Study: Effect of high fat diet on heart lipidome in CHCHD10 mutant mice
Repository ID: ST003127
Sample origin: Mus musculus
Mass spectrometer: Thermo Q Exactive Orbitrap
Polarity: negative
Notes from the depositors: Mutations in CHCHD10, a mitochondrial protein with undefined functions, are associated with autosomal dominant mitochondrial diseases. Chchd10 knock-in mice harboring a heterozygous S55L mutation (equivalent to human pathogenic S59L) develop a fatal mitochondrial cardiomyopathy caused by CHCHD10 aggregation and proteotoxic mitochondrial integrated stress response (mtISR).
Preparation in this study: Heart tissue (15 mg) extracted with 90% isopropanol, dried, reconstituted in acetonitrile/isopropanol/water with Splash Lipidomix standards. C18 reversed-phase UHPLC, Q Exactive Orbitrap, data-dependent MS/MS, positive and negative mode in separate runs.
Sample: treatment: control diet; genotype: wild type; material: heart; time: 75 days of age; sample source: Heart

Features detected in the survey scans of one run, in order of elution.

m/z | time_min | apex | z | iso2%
766.569 | 21.92 | 1.1e5 | 1 | -
674.587 | 21.92 | 9.9e4 | 1 | 47
1083.765 | 21.92 | 7.0e4 | 1 | -
767.427 | 21.92 | 5.7e4 | 1 | 96
720.577 | 21.94 | 3.8e5 | 1 | 9
701.606 | 21.94 | 3.2e5 | 1 | 13
684.616 | 21.94 | 3.0e5 | 1 | 13
606.582 | 21.94 | 1.9e5 | 1 | -
902.687 | 21.94 | 1.2e5 | 1 | -
731.449 | 21.94 | 9.7e4 | 1 | 71
1467.984 | 21.96 | 7.5e4 | 1 | -
862.711 | 21.98 | 2.6e5 | 1 | -
746.593 | 22.00 | 2.4e5 | 1 | 16
846.658 | 22.00 | 2.1e5 | 1 | 48
874.684 | 22.00 | 1.8e5 | 1 | -
924.676 | 22.00 | 1.4e5 | 1 | 21
632.597 | 22.00 | 1.0e5 | 1 | -
705.577 | 22.02 | 5.1e5 | 1 | -
751.568 | 22.02 | 2.1e5 | 1 | 22
941.698 | 22.02 | 1.5e5 | 1 | 19
1542.954 | 22.02 | 1.2e5 | - | -
494.106 | 22.02 | 9.7e4 | - | -
1149.797 | 22.02 | 8.8e4 | 1 | -
958.686 | 22.02 | 6.4e4 | 1 | -
792.587 | 22.02 | 6.0e4 | - | -
757.464 | 22.02 | 6.0e4 | 1 | 73
424.178 | 22.02 | 6.0e4 | - | -
492.110 | 22.04 | 8.3e4 | - | -
983.734 | 22.07 | 2.7e5 | 1 | -
1591.966 | 22.07 | 2.0e5 | 1 | 59
1077.737 | 22.09 | 2.0e5 | 1 | 24
1094.727 | 22.09 | 1.8e5 | 1 | -
848.678 | 22.09 | 1.7e5 | 1 | -
1067.707 | 22.09 | 6.1e4 | 1 | 65
410.162 | 22.11 | 8.6e4 | - | -
754.658 | 22.11 | 6.7e4 | 1 | -
797.384 | 22.13 | 1.5e5 | 1 | -
628.544 | 22.13 | 9.5e4 | - | -
396.146 | 22.13 | 8.6e4 | - | -
1060.769 | 22.13 | 7.6e4 | - | -
782.390 | 22.13 | 7.6e4 | 1 | 109
1193.798 | 22.13 | 7.5e4 | 1 | -
852.647 | 22.13 | 7.3e4 | 1 | -
1123.780 | 22.13 | 7.0e4 | 1 | -
1391.902 | 22.13 | 6.8e4 | 1 | -
741.638 | 22.13 | 6.2e4 | - | -
1113.747 | 22.13 | 6.1e4 | 1 | -
1035.765 | 22.15 | 4.4e5 | 1 | 29
1054.786 | 22.15 | 4.0e5 | 1 | 27
634.882 | 22.15 | 3.7e5 | 1 | 30
771.480 | 22.15 | 2.0e5 | 1 | 54
655.564 | 22.15 | 1.9e5 | - | -
602.892 | 22.15 | 1.9e5 | 1 | 28
633.886 | 22.15 | 1.6e5 | - | -
632.887 | 22.15 | 1.6e5 | - | -
807.458 | 22.15 | 1.3e5 | 1 | 72
600.897 | 22.15 | 8.4e4 | - | -
810.640 | 22.15 | 7.6e4 | 1 | -
873.644 | 22.15 | 7.0e4 | - | -
1096.759 | 22.15 | 6.2e4 | 1 | -
298.156 | 22.15 | 5.8e4 | - | -
806.598 | 22.17 | 1.3e5 | 1 | -
833.700 | 22.17 | 9.5e4 | 1 | -
885.552 | 22.17 | 6.4e4 | 1 | -
646.612 | 22.19 | 2.6e5 | 1 | 18
784.623 | 22.19 | 2.2e5 | 1 | -
715.620 | 22.19 | 1.8e5 | 1 | -
814.634 | 22.19 | 1.6e5 | 1 | 27
745.631 | 22.19 | 8.3e4 | 1 | -
688.603 | 22.19 | 6.7e4 | 1 | -
1539.931 | 22.19 | 6.3e4 | 1 | -
313.165 | 22.19 | 6.0e4 | - | -
1517.948 | 22.21 | 5.9e5 | 1 | -
890.687 | 22.21 | 3.2e5 | 1 | 17
1515.930 | 22.21 | 3.2e5 | 1 | -
638.572 | 22.21 | 1.9e5 | 1 | -
745.464 | 22.21 | 9.2e4 | - | -
728.643 | 22.21 | 8.9e4 | 1 | -
746.469 | 22.21 | 8.2e4 | - | -
944.776 | 22.21 | 7.7e4 | 1 | -
933.695 | 22.21 | 6.9e4 | 1 | -
864.647 | 22.21 | 5.7e4 | - | -
907.678 | 22.21 | 5.7e4 | 1 | -
916.702 | 22.23 | 4.1e5 | 1 | 21
1367.902 | 22.23 | 2.6e5 | 1 | 39
780.582 | 22.23 | 2.1e5 | 1 | 19
958.791 | 22.23 | 1.9e5 | 1 | -
761.613 | 22.23 | 1.7e5 | 1 | -
807.683 | 22.23 | 1.5e5 | 1 | -
758.607 | 22.23 | 1.4e5 | 1 | -
765.522 | 22.23 | 1.2e5 | - | -
986.822 | 22.23 | 1.1e5 | 1 | -
601.896 | 22.23 | 1.0e5 | - | -
798.481 | 22.23 | 7.3e4 | - | -
846.681 | 22.23 | 7.0e4 | - | -
1279.183 | 22.23 | 6.0e4 | 1 | -
620.597 | 22.25 | 6.3e5 | 1 | 12
932.776 | 22.25 | 3.6e5 | 1 | 29
946.791 | 22.25 | 3.5e5 | 1 | 37
960.806 | 22.25 | 2.9e5 | 1 | 23
698.631 | 22.25 | 2.0e5 | 1 | -
972.807 | 22.25 | 1.5e5 | 1 | 41
624.594 | 22.25 | 1.3e5 | 1 | -
919.763 | 22.25 | 1.2e5 | 1 | -
886.756 | 22.25 | 8.3e4 | - | -
718.637 | 22.25 | 8.1e4 | 1 | -
718.572 | 22.25 | 7.4e4 | - | -
761.528 | 22.25 | 6.8e4 | 1 | -
734.593 | 22.27 | 5.2e5 | 1 | 11
1004.770 | 22.27 | 3.1e5 | 1 | 23
918.760 | 22.27 | 1.2e5 | - | -
771.982 | 22.27 | 1.2e5 | - | -
1417.916 | 22.27 | 1.1e5 | 1 | -
1085.781 | 22.27 | 8.7e4 | 1 | 52
870.704 | 22.27 | 8.4e4 | 1 | -
748.403 | 22.27 | 6.0e4 | - | -
887.723 | 22.29 | 3.5e5 | 1 | 18
760.609 | 22.29 | 3.3e5 | - | -
1031.788 | 22.29 | 1.4e5 | 1 | -
786.634 | 22.29 | 1.4e5 | 1 | -
1582.931 | 22.29 | 6.9e4 | 1 | -
1545.173 | 22.29 | 6.5e4 | - | -
878.664 | 22.29 | 5.5e4 | 1 | -
1393.918 | 22.31 | 3.7e5 | 1 | -
650.610 | 22.31 | 1.9e5 | 1 | 11
997.726 | 22.31 | 6.8e4 | - | -
1023.762 | 22.31 | 6.3e4 | - | -
1481.951 | 22.31 | 5.6e4 | 1 | -
1593.980 | 22.33 | 1.2e5 | 1 | 47
714.608 | 22.33 | 1.0e5 | - | -
1415.900 | 22.33 | 5.8e4 | - | -
1569.978 | 22.35 | 4.3e5 | 1 | 54
1441.914 | 22.35 | 9.9e4 | 1 | -
1061.778 | 22.35 | 6.2e4 | 1 | -
1467.928 | 22.37 | 4.8e5 | 1 | -
1491.930 | 22.37 | 3.7e5 | 1 | -
1541.947 | 22.37 | 2.1e5 | 1 | -
377.273 | 22.37 | 7.1e4 | - | -
1530.924 | 22.37 | 6.2e4 | - | -
1554.921 | 22.37 | 5.7e4 | - | -
828.649 | 22.41 | 5.3e5 | 1 | 14
671.585 | 22.41 | 1.5e5 | - | -
726.560 | 22.41 | 1.1e5 | 1 | -
738.662 | 22.41 | 6.9e4 | 1 | -
1011.764 | 22.43 | 5.5e5 | 1 | 43
985.748 | 22.43 | 5.0e5 | 1 | 23
1533.918 | 22.43 | 1.4e5 | 1 | 86
1580.930 | 22.43 | 9.9e4 | 1 | -
1585.934 | 22.43 | 9.0e4 | 1 | 43
789.771 | 22.43 | 6.7e4 | 1 | -
747.479 | 22.45 | 5.3e5 | 2 | -
1497.166 | 22.45 | 3.8e5 | 1 | 18
374.245 | 22.45 | 1.6e5 | - | -
1496.219 | 22.45 | 1.5e5 | - | -
373.995 | 22.45 | 1.4e5 | 2 | -
723.626 | 22.45 | 9.5e4 | 1 | -
1029.774 | 22.45 | 7.7e4 | - | -
1065.995 | 22.45 | 6.1e4 | - | -
1579.913 | 22.45 | 6.1e4 | - | -
535.546 | 22.45 | 5.8e4 | - | -
1407.930 | 22.45 | 5.6e4 | - | -
1524.420 | 22.45 | 5.6e4 | - | -
669.623 | 22.47 | 2.2e5 | 1 | -
712.647 | 22.49 | 4.6e5 | 1 | -
1037.780 | 22.49 | 3.2e5 | 1 | 40
1495.809 | 22.49 | 2.0e5 | 3 | -
453.287 | 22.49 | 1.4e5 | - | -
729.636 | 22.49 | 7.6e4 | 1 | -
1151.811 | 22.49 | 5.6e4 | 1 | -
670.588 | 22.51 | 6.3e5 | 1 | 35
634.612 | 22.51 | 3.4e5 | 1 | -
1433.949 | 22.51 | 2.2e5 | 1 | -
763.604 | 22.51 | 1.4e5 | 1 | -
748.607 | 22.51 | 1.4e5 | 1 | -
946.790 | 22.51 | 1.1e5 | - | -
717.713 | 22.51 | 6.4e4 | - | -
1369.918 | 22.53 | 2.7e5 | 1 | 46
879.458 | 22.53 | 9.8e4 | - | -
974.821 | 22.53 | 5.7e4 | - | -
1056.801 | 22.54 | 2.8e5 | 1 | 30
664.625 | 22.54 | 1.8e5 | - | -
1572.996 | 22.54 | 1.5e5 | - | -
760.487 | 22.54 | 8.6e4 | - | -
1483.960 | 22.56 | 2.4e5 | 1 | -
221.155 | 22.56 | 1.1e5 | - | -
610.561 | 22.56 | 9.0e4 | - | -
474.285 | 22.56 | 7.8e4 | - | -
875.844 | 22.56 | 6.7e4 | 1 | -
779.599 | 22.58 | 4.0e5 | 1 | 19
759.760 | 22.58 | 1.7e5 | 1 | -
665.620 | 22.60 | 6.5e5 | 1 | -
735.479 | 22.60 | 1.9e5 | 2 | -
1432.938 | 22.60 | 1.4e5 | - | -
1390.881 | 22.60 | 1.2e5 | - | -
549.561 | 22.60 | 1.0e5 | - | -
362.370 | 22.60 | 7.9e4 | - | -
362.245 | 22.62 | 4.5e5 | - | -
361.994 | 22.62 | 4.5e5 | 2 | -
1447.721 | 22.62 | 4.3e5 | - | -
1448.208 | 22.62 | 3.6e5 | - | -
1449.417 | 22.62 | 1.7e5 | - | -
710.471 | 22.62 | 1.7e5 | 2 | -
1450.786 | 22.62 | 1.5e5 | - | -
1574.002 | 22.62 | 1.4e5 | - | -
362.119 | 22.62 | 1.4e5 | - | -
1447.560 | 22.62 | 1.1e5 | - | -
1485.912 | 22.62 | 1.1e5 | 1 | -
1546.883 | 22.62 | 1.0e5 | 1 | -
760.988 | 22.62 | 9.4e4 | - | -
1531.922 | 22.62 | 9.0e4 | - | -
1459.961 | 22.62 | 8.6e4 | - | -
1105.190 | 22.64 | 6.5e5 | 2 | -
1130.703 | 22.64 | 1.4e5 | 2 | -
1032.800 | 22.64 | 1.4e5 | - | -
736.487 | 22.66 | 4.6e5 | 2 | -
748.486 | 22.66 | 4.0e5 | 2 | -
632.938 | 22.66 | 8.2e4 | - | -
368.498 | 22.68 | 7.0e4 | - | -
1497.779 | 22.70 | 1.9e5 | 1 | -
1498.176 | 22.70 | 1.7e5 | 1 | -
849.469 | 22.70 | 1.2e5 | - | -
1498.137 | 22.70 | 1.0e5 | - | -
1429.956 | 22.70 | 7.0e4 | - | -
374.749 | 22.70 | 6.6e4 | - | -
1025.762 | 22.70 | 5.7e4 | - | -
1409.955 | 22.72 | 1.9e5 | 1 | -
1497.820 | 22.72 | 1.4e5 | 1 | -
374.498 | 22.72 | 6.5e4 | - | -
761.494 | 22.72 | 6.4e4 | 2 | -
648.627 | 22.74 | 2.9e5 | 1 | -
678.640 | 22.74 | 2.2e5 | 1 | 14
1479.994 | 22.74 | 6.1e4 | - | -
482.336 | 22.74 | 5.6e4 | - | -
1550.000 | 22.76 | 3.7e5 | 1 | 31
684.607 | 22.76 | 3.5e5 | 1 | 38
652.625 | 22.76 | 3.4e5 | 1 | 13
1461.980 | 22.76 | 3.2e5 | 1 | -
1039.795 | 22.76 | 1.6e5 | 1 | 57
1371.931 | 22.76 | 1.3e5 | 1 | -
720.651 | 22.76 | 1.2e5 | - | -
1474.131 | 22.76 | 1.0e5 | - | -
695.466 | 22.76 | 5.9e4 | - | -
762.623 | 22.76 | 5.8e4 | - | -
1013.779 | 22.78 | 4.4e5 | 1 | 22
857.474 | 22.78 | 1.0e5 | - | -
721.654 | 22.78 | 9.7e4 | - | -
610.561 | 22.80 | 9.3e4 | - | -
831.818 | 22.80 | 9.1e4 | 1 | -
775.557 | 22.80 | 6.0e4 | - | -
297.244 | 22.80 | 5.7e4 | - | -
1448.560 | 22.82 | 1.0e5 | 1 | -
1513.002 | 22.82 | 1.0e5 | - | -
1451.454 | 22.82 | 9.0e4 | 3 | -
459.327 | 22.82 | 7.2e4 | - | -
505.332 | 22.82 | 6.3e4 | - | -
423.007 | 22.82 | 5.7e4 | - | -
1452.180 | 22.84 | 3.1e5 | - | -
362.498 | 22.84 | 2.8e5 | - | -
362.749 | 22.84 | 2.6e5 | - | -
1449.736 | 22.84 | 2.6e5 | 2 | -
690.006 | 22.84 | 2.1e5 | - | -
481.332 | 22.84 | 1.3e5 | - | -
1452.229 | 22.84 | 1.2e5 | - | -
1450.275 | 22.84 | 1.2e5 | - | -
711.478 | 22.84 | 9.7e4 | 2 | -
407.282 | 22.84 | 8.3e4 | - | -
362.623 | 22.84 | 7.6e4 | - | -
1428.983 | 22.84 | 7.3e4 | - | -
1489.941 | 22.84 | 6.9e4 | - | -
1548.898 | 22.84 | 6.2e4 | 1 | -
1455.972 | 22.85 | 4.8e5 | 1 | -
1451.834 | 22.85 | 2.6e5 | - | -
698.613 | 22.85 | 2.0e5 | 1 | -
1449.683 | 22.85 | 1.4e5 | - | -
696.992 | 22.85 | 7.4e4 | - | -
1452.457 | 22.85 | 7.3e4 | - | -
367.264 | 22.85 | 5.7e4 | - | -
299.259 | 22.85 | 5.6e4 | - | -
801.807 | 22.87 | 2.3e5 | 1 | -
737.494 | 22.87 | 2.0e5 | 2 | -
1511.991 | 22.87 | 1.1e5 | - | -
821.565 | 22.87 | 8.3e4 | - | -
779.581 | 22.87 | 7.3e4 | - | -
707.049 | 22.87 | 5.8e4 | - | -
917.892 | 22.87 | 5.8e4 | - | -
1451.173 | 22.89 | 5.7e5 | - | -
833.474 | 22.89 | 4.2e5 | 1 | -
1451.131 | 22.89 | 4.1e5 | - | -
1481.980 | 22.89 | 2.8e5 | 1 | -
1411.961 | 22.89 | 1.5e5 | 1 | -
236.105 | 22.89 | 1.4e5 | - | -
918.895 | 22.89 | 7.7e4 | - | -
1166.992 | 22.89 | 7.4e4 | - | -
1488.931 | 22.89 | 6.9e4 | - | -
497.167 | 22.89 | 6.2e4 | - | -
750.498 | 22.89 | 6.0e4 | - | -
293.176 | 22.91 | 4.7e5 | 1 | -
473.282 | 22.91 | 2.0e5 | - | -
581.526 | 22.91 | 1.6e5 | 1 | -
1434.964 | 22.91 | 6.3e4 | - | -
725.642 | 22.93 | 1.1e5 | 1 | -
309.171 | 22.93 | 7.7e4 | - | -
1437.980 | 22.95 | 6.3e5 | 1 | -
379.269 | 22.95 | 4.3e5 | - | -
740.677 | 22.95 | 9.3e4 | 1 | -
1463.995 | 22.97 | 6.5e5 | 1 | -
1431.973 | 22.97 | 1.5e5 | 1 | -
666.640 | 22.97 | 1.3e5 | 1 | -
1553.026 | 22.97 | 8.5e4 | 1 | -
577.593 | 22.97 | 7.3e4 | 1 | -
1518.956 | 22.97 | 5.7e4 | - | -
1407.971 | 22.99 | 3.4e5 | 1 | -
1373.949 | 22.99 | 1.5e5 | 1 | -
873.865 | 22.99 | 7.1e4 | 1 | -
1490.015 | 22.99 | 6.0e4 | - | -
1433.986 | 23.03 | 2.4e5 | - | -
363.002 | 23.03 | 1.2e5 | 2 | -
1452.754 | 23.03 | 7.5e4 | 2 | -
1086.810 | 23.03 | 7.0e4 | 1 | -
1457.984 | 23.05 | 6.6e5 | 1 | -
1198.878 | 23.05 | 3.9e5 | 1 | 39
725.996 | 23.05 | 2.3e5 | 2 | -
1452.141 | 23.05 | 2.3e5 | 1 | -
1224.894 | 23.05 | 2.2e5 | 1 | 50
363.253 | 23.05 | 1.0e5 | - | -
1454.194 | 23.05 | 1.0e5 | - | -
1121.219 | 23.05 | 5.8e4 | 2 | -
1491.013 | 23.05 | 5.5e4 | - | -
1483.999 | 23.07 | 6.1e5 | 1 | -
591.609 | 23.07 | 9.9e4 | 1 | -
739.003 | 23.07 | 9.4e4 | - | -
794.622 | 23.09 | 3.8e5 | 1 | 20
793.614 | 23.09 | 1.0e5 | - | -
784.704 | 23.09 | 6.0e4 | - | -
1459.997 | 23.11 | 3.7e5 | - | -
1529.025 | 23.11 | 3.7e5 | 1 | 25
1439.993 | 23.11 | 3.0e5 | 1 | -
1434.991 | 23.11 | 1.8e5 | - | -
1242.905 | 23.11 | 1.6e5 | 1 | 41
1510.013 | 23.11 | 6.4e4 | 1 | -
1467.021 | 23.13 | 3.6e5 | 1 | -
722.667 | 23.13 | 1.7e5 | 1 | -
689.006 | 23.13 | 1.3e5 | - | -
680.655 | 23.13 | 1.1e5 | 1 | -
380.272 | 23.13 | 1.0e5 | - | -
1413.983 | 23.13 | 1.0e5 | 1 | -
1555.041 | 23.13 | 6.5e4 | - | -
1461.004 | 23.17 | 2.6e5 | - | -
1409.986 | 23.17 | 2.5e5 | 1 | 41
1100.827 | 23.19 | 2.0e5 | 1 | 37
843.855 | 23.19 | 1.5e5 | 1 | 15
1375.963 | 23.19 | 1.1e5 | 1 | 43
1492.031 | 23.19 | 5.9e4 | 1 | -
1436.003 | 23.21 | 3.2e5 | 1 | -
377.273 | 23.23 | 7.6e4 | 1 | -
1486.013 | 23.25 | 4.8e5 | 1 | 48
724.683 | 23.25 | 7.2e4 | 1 | -
1506.036 | 23.27 | 4.1e5 | 1 | -
768.710 | 23.27 | 1.1e5 | 1 | -
1226.911 | 23.29 | 3.1e5 | 1 | 43
1442.009 | 23.29 | 1.2e5 | 1 | 32
1076.828 | 23.29 | 6.5e4 | 1 | -
1462.014 | 23.31 | 1.6e5 | 1 | -
1114.843 | 23.31 | 8.1e4 | 1 | 23
1081.822 | 23.31 | 6.9e4 | - | -
1512.032 | 23.31 | 6.8e4 | 1 | -
1415.997 | 23.31 | 6.3e4 | 1 | -
1469.033 | 23.33 | 7.7e4 | 1 | -
265.148 | 23.35 | 1.3e5 | - | -
881.478 | 23.35 | 9.2e4 | 1 | -
846.757 | 23.35 | 5.7e4 | 1 | -
1438.016 | 23.37 | 1.8e5 | 1 | -
1536.967 | 23.37 | 5.7e4 | - | -
619.641 | 23.39 | 5.9e4 | 1 | -
1483.043 | 23.41 | 2.8e5 | 1 | -
634.882 | 23.41 | 2.1e5 | 1 | 31
633.886 | 23.41 | 9.3e4 | - | -
632.887 | 23.41 | 8.6e4 | - | -
1458.040 | 23.43 | 2.5e5 | - | -
885.902 | 23.43 | 1.2e5 | 1 | 22
1128.860 | 23.45 | 6.3e4 | 1 | 41
231.932 | 23.47 | 2.6e5 | - | -
1508.057 | 23.47 | 1.3e5 | 1 | -
633.656 | 23.47 | 1.1e5 | 1 | -
1534.954 | 23.49 | 6.1e4 | 1 | -
796.741 | 23.53 | 6.5e4 | 1 | -
862.686 | 23.59 | 1.4e5 | 1 | 28
752.715 | 23.59 | 6.0e4 | 1 | -
848.773 | 23.61 | 1.1e5 | 1 | -
874.789 | 23.61 | 9.7e4 | 1 | -
1459.048 | 23.61 | 9.4e4 | 1 | -
927.950 | 23.63 | 6.2e4 | 1 | 28
340.204 | 23.65 | 1.3e5 | - | -
909.510 | 23.65 | 6.3e4 | 1 | -
1510.075 | 23.65 | 5.8e4 | 1 | 28
298.157 | 23.65 | 5.5e4 | - | -
675.704 | 23.77 | 8.5e4 | 1 | -
876.805 | 23.89 | 7.4e4 | 1 | -
902.821 | 23.91 | 7.5e4 | 1 | -
717.751 | 24.09 | 7.6e4 | 1 | 16
